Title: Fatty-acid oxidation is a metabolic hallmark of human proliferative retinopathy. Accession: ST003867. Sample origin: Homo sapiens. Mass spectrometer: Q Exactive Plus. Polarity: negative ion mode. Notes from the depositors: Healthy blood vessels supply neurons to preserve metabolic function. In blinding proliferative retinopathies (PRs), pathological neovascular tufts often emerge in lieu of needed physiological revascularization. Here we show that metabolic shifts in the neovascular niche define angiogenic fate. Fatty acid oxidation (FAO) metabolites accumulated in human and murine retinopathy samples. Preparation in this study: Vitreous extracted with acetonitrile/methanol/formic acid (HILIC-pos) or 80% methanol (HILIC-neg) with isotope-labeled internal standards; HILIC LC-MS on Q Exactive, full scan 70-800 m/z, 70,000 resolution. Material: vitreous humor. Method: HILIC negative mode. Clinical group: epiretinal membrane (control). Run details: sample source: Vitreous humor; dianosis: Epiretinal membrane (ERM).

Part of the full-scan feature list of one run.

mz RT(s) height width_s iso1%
169.834 239 1.8e5 1 -
234.887 239 1.8e5 3 -
167.837 239 1.7e5 2 -
242.176 239 1.5e5 5 -
468.327 239 1.3e6 3 26
136.892 239 9.4e5 2 -
309.082 239 2.8e5 2 -
256.077 239 2.8e5 1 -
500.636 239 2.3e5 3 -
163.025 239 2.1e5 2 -
560.593 239 2.0e5 3 -
178.051 240 2.6e5 3 -
125.001 240 2.2e5 3 -
75.009 240 1.8e5 3 -
87.009 240 1.3e6 6 -
205.018 240 1.1e6 3 -
219.107 240 7.8e5 2 -
128.892 240 7.8e5 2 -
117.056 240 2.6e5 3 -
262.900 240 2.3e5 3 -
562.590 240 2.1e5 3 -
88.040 240 2.0e5 3 -
254.882 240 2.0e5 3 -
186.046 240 1.6e6 4 -
326.760 240 9.0e5 5 -
386.716 240 4.5e5 4 -
136.878 240 4.3e5 4 -
384.719 240 3.9e5 3 -
442.678 240 3.6e5 3 -
444.674 240 3.4e5 3 -
504.630 240 3.0e5 2 -
388.713 240 2.7e5 2 -
446.672 240 2.4e5 4 -
213.075 240 2.4e5 5 -
262.061 240 2.3e5 4 -
82.030 240 6.4e5 2 -
71.014 240 4.8e5 4 -
324.763 240 4.7e5 4 -
138.876 240 4.0e5 3 -
330.754 240 3.8e5 2 -
